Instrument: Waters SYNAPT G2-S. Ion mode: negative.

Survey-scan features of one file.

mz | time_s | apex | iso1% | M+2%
291.129 | 200 | 5.6e2 | - | -
315.102 | 200 | 5.1e2 | - | -
318.163 | 200 | 4.5e2 | - | -
248.091 | 200 | 4.1e2 | - | -
366.113 | 200 | 3.7e2 | - | -
276.085 | 200 | 3.2e2 | - | -
350.120 | 200 | 3.2e2 | - | -
367.079 | 200 | 3.2e2 | - | -
269.109 | 204 | 4.2e3 | - | -
217.117 | 204 | 3.2e3 | - | -
229.106 | 204 | 3.1e3 | - | -
135.045 | 204 | 2.8e3 | - | -
314.168 | 204 | 2.1e3 | - | -
251.137 | 204 | 1.5e3 | - | -
326.129 | 204 | 1.1e3 | - | -
297.093 | 204 | 1.1e3 | - | -
271.079 | 204 | 1.0e3 | - | -
269.063 | 204 | 9.4e2 | - | -
334.095 | 204 | 7.7e2 | - | -
299.097 | 204 | 7.6e2 | - | -
240.086 | 204 | 7.6e2 | - | -
337.093 | 204 | 7.4e2 | - | -
329.119 | 204 | 7.3e2 | - | -
259.146 | 204 | 6.6e2 | - | -
409.156 | 204 | 5.1e2 | - | -
295.090 | 204 | 5.1e2 | - | -
414.131 | 204 | 4.9e2 | - | -
253.117 | 208 | 3.8e3 | - | -
181.049 | 208 | 3.1e3 | - | -
138.019 | 208 | 2.2e3 | - | -
251.053 | 208 | 1.8e3 | - | -
295.972 | 208 | 1.7e3 | - | -
227.987 | 208 | 1.6e3 | - | -
329.178 | 208 | 1.3e3 | - | -
321.102 | 208 | 1.1e3 | - | -
123.045 | 208 | 1.1e3 | - | -
211.059 | 208 | 7.9e2 | - | -
280.079 | 208 | 6.7e2 | - | -
435.115 | 208 | 6.6e2 | - | -
261.132 | 208 | 6.5e2 | - | -
298.136 | 208 | 6.1e2 | - | -
379.098 | 208 | 6.0e2 | - | -
266.063 | 208 | 5.9e2 | - | -
173.081 | 208 | 5.2e2 | - | -
239.101 | 208 | 4.3e2 | - | -
355.143 | 208 | 4.2e2 | - | -
387.124 | 208 | 3.6e2 | - | -
227.102 | 212 | 4.9e3 | - | -
299.119 | 212 | 3.4e3 | - | -
277.117 | 212 | 2.3e3 | - | -
209.044 | 212 | 2.2e3 | - | -
244.128 | 212 | 1.7e3 | - | -
345.164 | 212 | 9.8e2 | - | -
312.112 | 212 | 9.0e2 | - | -
166.051 | 212 | 8.8e2 | - | -
143.119 | 212 | 8.1e2 | - | -
305.157 | 216 | 2.7e3 | 17 | -
357.210 | 216 | 2.0e3 | - | -
347.178 | 216 | 1.7e3 | - | -
406.177 | 216 | 1.7e3 | - | -
307.172 | 216 | 1.7e3 | - | -
323.130 | 216 | 1.5e3 | - | -
222.075 | 216 | 1.5e3 | - | -
285.093 | 216 | 1.5e3 | - | -
287.032 | 216 | 1.2e3 | - | -
243.048 | 216 | 1.2e3 | - | -
267.085 | 216 | 1.2e3 | - | -
287.157 | 216 | 1.0e3 | - | -
307.100 | 216 | 8.8e2 | - | -
391.114 | 216 | 8.5e2 | - | -
343.099 | 216 | 8.3e2 | - | -
355.098 | 216 | 7.9e2 | - | -
190.051 | 216 | 7.5e2 | - | -
341.104 | 216 | 6.7e2 | - | -
316.184 | 216 | 6.4e2 | - | -
340.096 | 216 | 6.1e2 | - | -
373.142 | 216 | 5.9e2 | - | -
224.054 | 216 | 5.7e2 | - | -
403.119 | 216 | 4.8e2 | - | -
368.098 | 216 | 4.7e2 | - | -
210.077 | 216 | 4.7e2 | - | -
199.059 | 216 | 4.6e2 | - | -
258.143 | 220 | 4.5e3 | - | -
158.081 | 220 | 3.1e3 | - | -
301.114 | 220 | 2.2e3 | - | -
226.069 | 220 | 1.9e3 | - | -
279.132 | 220 | 1.8e3 | - | -
379.166 | 220 | 1.2e3 | - | -
339.052 | 220 | 1.1e3 | - | -
497.134 | 220 | 9.9e2 | - | -
413.167 | 220 | 9.6e2 | - | -
552.192 | 220 | 8.6e2 | - | -
265.073 | 220 | 8.6e2 | - | -
248.055 | 220 | 8.5e2 | - | -
327.138 | 220 | 7.7e2 | - | -
412.165 | 220 | 7.0e2 | - | -
188.111 | 220 | 6.6e2 | - | -
392.131 | 220 | 6.3e2 | - | -
323.116 | 220 | 6.0e2 | - | -
385.103 | 220 | 5.7e2 | - | -
354.116 | 220 | 5.5e2 | - | -
299.073 | 220 | 5.1e2 | - | -
204.066 | 220 | 4.3e2 | - | -
311.120 | 220 | 4.1e2 | - | -
194.081 | 220 | 3.5e2 | - | -
317.110 | 223 | 2.8e3 | - | -
217.107 | 223 | 2.7e3 | - | -
449.103 | 223 | 2.7e3 | - | -
255.095 | 223 | 1.7e3 | - | -
212.000 | 223 | 1.5e3 | - | -
420.191 | 223 | 1.1e3 | - | -
130.087 | 223 | 1.1e3 | - | -
283.078 | 223 | 8.5e2 | - | -
363.108 | 223 | 8.2e2 | - | -
264.086 | 223 | 8.0e2 | - | -
303.141 | 223 | 7.9e2 | - | -
316.087 | 223 | 6.0e2 | - | -
375.110 | 223 | 5.9e2 | - | -
338.130 | 223 | 5.8e2 | - | -
280.123 | 223 | 5.5e2 | - | -
361.110 | 223 | 5.2e2 | - | -
236.091 | 223 | 5.2e2 | - | -
267.047 | 223 | 4.9e2 | - | -
435.090 | 223 | 4.9e2 | - | -
279.083 | 223 | 4.7e2 | - | -
309.142 | 227 | 5.9e3 | - | -
225.074 | 227 | 2.6e3 | - | -
271.116 | 227 | 1.4e3 | - | -
241.069 | 227 | 1.2e3 | - | -
367.157 | 227 | 1.1e3 | - | -
278.064 | 227 | 1.1e3 | - | -
389.137 | 227 | 9.5e2 | - | -
146.961 | 227 | 9.1e2 | - | -
339.105 | 227 | 8.9e2 | - | -
350.084 | 227 | 8.7e2 | - | -
337.089 | 227 | 8.6e2 | - | -
364.104 | 227 | 7.9e2 | - | -
367.103 | 227 | 7.6e2 | - | -
243.083 | 227 | 7.1e2 | - | -
259.128 | 227 | 7.0e2 | - | -
300.152 | 227 | 6.4e2 | - | -
371.126 | 227 | 5.9e2 | - | -
346.111 | 227 | 5.8e2 | - | -
237.038 | 227 | 5.7e2 | - | -
488.173 | 227 | 5.3e2 | - | -
255.231 | 227 | 4.8e2 | - | -
337.136 | 227 | 4.5e2 | - | -
291.099 | 231 | 2.2e3 | - | -
349.098 | 231 | 1.9e3 | - | -
297.063 | 231 | 1.9e3 | - | -
595.154 | 231 | 1.8e3 | - | -
357.093 | 231 | 1.7e3 | - | -
451.118 | 231 | 1.7e3 | - | -
219.122 | 231 | 1.1e3 | - | -
175.097 | 231 | 1.1e3 | - | -
194.045 | 231 | 1.0e3 | - | -
293.061 | 231 | 9.4e2 | - | -
281.064 | 231 | 8.0e2 | - | -
446.183 | 231 | 7.8e2 | - | -
336.106 | 231 | 7.4e2 | - | -
287.109 | 231 | 7.1e2 | - | -
379.134 | 231 | 7.1e2 | - | -
465.153 | 231 | 6.0e2 | - | -
161.060 | 231 | 5.8e2 | - | -
287.055 | 231 | 4.2e2 | - | -
138.056 | 235 | 2.0e3 | - | -
419.149 | 235 | 1.8e3 | - | -
310.090 | 235 | 1.8e3 | - | -
196.060 | 235 | 1.2e3 | - | -
252.085 | 235 | 1.1e3 | - | -
315.084 | 235 | 1.1e3 | - | -
193.049 | 235 | 8.5e2 | - | -
284.157 | 235 | 6.2e2 | - | -
395.136 | 235 | 6.1e2 | - | -
309.056 | 235 | 4.4e2 | - | -
163.039 | 239 | 2.1e3 | - | -
289.069 | 239 | 1.9e3 | - | -
221.091 | 239 | 1.7e3 | - | -
511.171 | 239 | 1.6e3 | - | -
715.216 | 239 | 1.4e3 | - | -
323.111 | 239 | 1.1e3 | - | -
223.060 | 239 | 1.1e3 | - | -
387.102 | 239 | 9.3e2 | - | -
313.137 | 239 | 8.0e2 | - | -
314.125 | 239 | 5.4e2 | - | -
195.029 | 239 | 5.3e2 | - | -
353.117 | 239 | 4.7e2 | - | -
295.125 | 243 | 3.5e3 | - | -
413.084 | 243 | 3.2e3 | - | -
403.165 | 243 | 2.7e3 | 27 | -
393.182 | 243 | 2.6e3 | - | -
274.031 | 243 | 1.5e3 | - | -
431.983 | 243 | 1.3e3 | - | -
227.090 | 243 | 1.2e3 | - | -
447.948 | 243 | 9.7e2 | - | -
379.963 | 243 | 9.6e2 | - | -
325.090 | 243 | 9.2e2 | - | -
159.032 | 243 | 8.8e2 | - | -
260.054 | 243 | 8.7e2 | - | -
123.045 | 243 | 8.7e2 | - | -
247.069 | 243 | 6.8e2 | - | -
401.123 | 243 | 6.6e2 | - | -
397.108 | 243 | 5.2e2 | - | -
407.126 | 246 | 4.0e3 | - | -
363.998 | 246 | 3.6e3 | - | -
289.996 | 246 | 3.3e3 | - | -
293.120 | 246 | 2.5e3 | - | -
246.037 | 246 | 2.5e3 | - | -
349.125 | 246 | 1.8e3 | - | -
343.194 | 246 | 1.5e3 | - | -
182.022 | 246 | 1.3e3 | - | -
456.168 | 246 | 1.3e3 | - | -
335.119 | 246 | 1.1e3 | - | -
499.968 | 246 | 9.5e2 | - | -
385.979 | 246 | 9.0e2 | - | -
320.074 | 246 | 7.7e2 | - | -
312.106 | 246 | 7.6e2 | - | -
425.967 | 246 | 7.6e2 | - | -
461.166 | 246 | 7.2e2 | - | -
420.128 | 246 | 7.1e2 | - | -
333.106 | 246 | 5.9e2 | - | -
215.091 | 246 | 5.7e2 | - | -
551.233 | 246 | 5.6e2 | - | -
243.098 | 246 | 4.9e2 | - | -
330.163 | 246 | 4.5e2 | - | -
389.187 | 250 | 5.2e3 | - | -
245.011 | 250 | 5.2e3 | - | -
501.094 | 250 | 4.3e3 | - | -
134.061 | 250 | 3.6e3 | - | -
415.098 | 250 | 3.4e3 | - | -
285.074 | 250 | 3.3e3 | - | -
395.035 | 250 | 2.7e3 | - | -
595.156 | 250 | 2.0e3 | - | -
144.045 | 250 | 1.9e3 | - | -
294.098 | 250 | 1.8e3 | - | -
330.199 | 250 | 1.1e3 | - | -
266.992 | 250 | 1.0e3 | - | -
312.152 | 250 | 8.2e2 | - | -
299.157 | 250 | 7.9e2 | - | -
269.081 | 250 | 7.9e2 | - | -
321.140 | 250 | 7.2e2 | - | -
352.101 | 250 | 6.7e2 | - | -
349.056 | 254 | 4.4e3 | - | -
436.078 | 254 | 3.6e3 | - | -
302.169 | 254 | 2.7e3 | - | -
272.159 | 254 | 2.6e3 | - | -
265.116 | 254 | 1.3e3 | - | -
342.162 | 254 | 1.2e3 | - | -
441.159 | 254 | 1.1e3 | - | -
333.094 | 254 | 1.1e3 | - | -
316.081 | 254 | 9.8e2 | - | -
459.186 | 254 | 9.7e2 | - | -
370.155 | 254 | 7.1e2 | - | -
336.151 | 254 | 4.5e2 | - | -
185.165 | 258 | 5.3e3 | - | -
391.203 | 258 | 4.1e3 | 18 | -
177.018 | 258 | 3.4e3 | - | -
181.049 | 258 | 3.3e3 | - | -
301.173 | 258 | 2.5e3 | - | -
359.109 | 258 | 2.1e3 | - | -
470.218 | 258 | 1.2e3 | - | -
397.203 | 258 | 1.0e3 | - | -
312.116 | 258 | 9.6e2 | - | -
349.087 | 258 | 9.4e2 | - | -
320.120 | 258 | 7.9e2 | - | -
331.171 | 258 | 7.1e2 | - | -
234.076 | 258 | 6.7e2 | - | -
213.962 | 262 | 5.7e3 | - | -
153.019 | 262 | 5.4e3 | - | -
167.034 | 262 | 3.4e3 | - | -
359.178 | 262 | 3.3e3 | - | -
303.086 | 262 | 3.3e3 | - | -
682.327 | 262 | 3.1e3 | - | -
168.989 | 262 | 2.3e3 | - | -
286.174 | 262 | 2.2e3 | - | -
130.087 | 262 | 2.2e3 | - | -
293.147 | 262 | 2.2e3 | - | -
275.053 | 262 | 2.1e3 | - | -
189.112 | 262 | 1.7e3 | - | -
300.189 | 262 | 1.6e3 | - | -
257.098 | 262 | 1.6e3 | - | -
359.074 | 262 | 1.5e3 | - | -
242.941 | 262 | 1.5e3 | - | -
305.146 | 262 | 1.4e3 | - | -
333.100 | 262 | 1.4e3 | - | -
423.172 | 262 | 1.4e3 | - | -
371.071 | 262 | 1.3e3 | - | -
324.105 | 262 | 1.3e3 | - | -
261.085 | 262 | 1.1e3 | - | -
361.134 | 262 | 9.5e2 | - | -
367.099 | 262 | 9.3e2 | - | -
349.138 | 262 | 8.3e2 | - | -
221.044 | 262 | 7.5e2 | - | -
468.200 | 262 | 7.4e2 | - | -
257.111 | 262 | 7.0e2 | - | -
239.057 | 266 | 5.1e3 | - | -
576.254 | 266 | 3.7e3 | 34 | -
488.204 | 266 | 3.6e3 | 25 | -
816.361 | 266 | 2.0e3 | 45 | -
532.229 | 266 | 1.7e3 | - | -
271.094 | 266 | 1.2e3 | - | -
362.123 | 266 | 8.3e2 | - | -
291.178 | 266 | 7.7e2 | - | -
262.070 | 266 | 7.3e2 | - | -
322.138 | 266 | 6.6e2 | - | -
378.121 | 266 | 6.2e2 | - | -
304.910 | 266 | 5.3e2 | - | -
319.079 | 270 | 3.7e3 | - | -
311.120 | 270 | 2.8e3 | - | -
255.064 | 270 | 2.7e3 | - | -
243.122 | 270 | 1.9e3 | - | -
288.151 | 270 | 1.6e3 | - | -
229.117 | 270 | 1.5e3 | - | -
277.068 | 270 | 1.5e3 | - | -
317.103 | 270 | 1.2e3 | - | -
644.238 | 270 | 1.1e3 | - | -
327.103 | 270 | 1.1e3 | - | -
357.148 | 270 | 1.1e3 | - | -
220.060 | 270 | 9.7e2 | - | -
379.098 | 270 | 9.3e2 | - | -
293.062 | 270 | 8.7e2 | - | -
363.102 | 270 | 8.1e2 | - | -
712.221 | 270 | 8.0e2 | - | -
378.913 | 270 | 7.8e2 | - | -
341.062 | 270 | 7.1e2 | - | -
415.097 | 274 | 4.9e3 | - | -
361.193 | 274 | 3.9e3 | - | -
253.069 | 274 | 3.8e3 | - | -
289.162 | 274 | 3.5e3 | - | -
245.137 | 274 | 2.1e3 | - | -
263.098 | 274 | 1.8e3 | - | -
271.058 | 274 | 1.8e3 | - | -
323.071 | 274 | 1.5e3 | - | -
683.332 | 274 | 1.1e3 | - | -
319.127 | 274 | 1.0e3 | - | -
314.169 | 274 | 1.0e3 | - | -
235.059 | 274 | 9.3e2 | - | -
295.079 | 274 | 8.5e2 | - | -
291.085 | 274 | 8.2e2 | - | -
351.109 | 274 | 8.0e2 | - | -
313.123 | 274 | 7.8e2 | - | -
384.930 | 274 | 7.5e2 | - | -
429.178 | 274 | 7.0e2 | - | -
493.165 | 274 | 6.3e2 | - | -
423.122 | 274 | 5.7e2 | - | -
305.103 | 277 | 3.6e3 | - | -
353.096 | 277 | 3.4e3 | - | -
309.099 | 277 | 2.8e3 | - | -
249.036 | 277 | 2.1e3 | - | -
407.066 | 277 | 1.8e3 | - | -
205.048 | 277 | 1.4e3 | - | -
217.048 | 277 | 1.3e3 | - | -
510.248 | 277 | 1.2e3 | - | -
528.188 | 277 | 1.0e3 | - | -
373.088 | 277 | 9.9e2 | - | -
365.119 | 277 | 9.1e2 | - | -
269.099 | 277 | 8.6e2 | - | -
177.055 | 277 | 7.2e2 | - | -
431.152 | 277 | 6.9e2 | - | -
421.146 | 277 | 6.9e2 | - | -
404.141 | 277 | 5.5e2 | - | -
364.143 | 277 | 5.3e2 | - | -
437.193 | 277 | 4.7e2 | - | -
297.138 | 281 | 5.1e3 | - | -
301.162 | 281 | 4.3e3 | - | -
257.137 | 281 | 3.1e3 | - | -
433.199 | 281 | 2.4e3 | 28 | -
401.115 | 281 | 1.2e3 | - | -
275.091 | 281 | 9.8e2 | - | -
327.139 | 281 | 7.1e2 | - | -
377.082 | 281 | 4.9e2 | - | -
449.101 | 285 | 5.9e3 | 26 | -
500.217 | 285 | 2.7e3 | - | -
317.112 | 285 | 2.1e3 | - | -
260.052 | 285 | 1.7e3 | - | -
331.081 | 285 | 1.7e3 | - | -
333.188 | 285 | 1.1e3 | - | -
326.167 | 285 | 1.1e3 | - | -
369.118 | 289 | 5.9e3 | - | -
295.126 | 289 | 5.1e3 | - | -
479.142 | 289 | 4.7e3 | - | -
343.125 | 289 | 4.0e3 | - | -
704.304 | 289 | 3.8e3 | 46 | -
168.988 | 289 | 2.7e3 | - | -
507.210 | 289 | 2.6e3 | - | -
385.087 | 289 | 1.9e3 | - | -
427.100 | 289 | 1.0e3 | - | -
636.255 | 289 | 1.0e3 | - | -
517.146 | 289 | 9.5e2 | - | -
686.292 | 289 | 9.0e2 | - | -
423.158 | 289 | 8.2e2 | - | -
285.130 | 293 | 4.0e3 | - | -
579.124 | 293 | 2.6e3 | - | -
363.106 | 293 | 2.3e3 | - | -
385.180 | 293 | 1.8e3 | - | -
565.241 | 293 | 1.6e3 | - | -
438.192 | 293 | 1.2e3 | - | -
279.086 | 293 | 1.1e3 | - | -
328.183 | 293 | 9.8e2 | - | -
340.145 | 293 | 9.0e2 | - | -
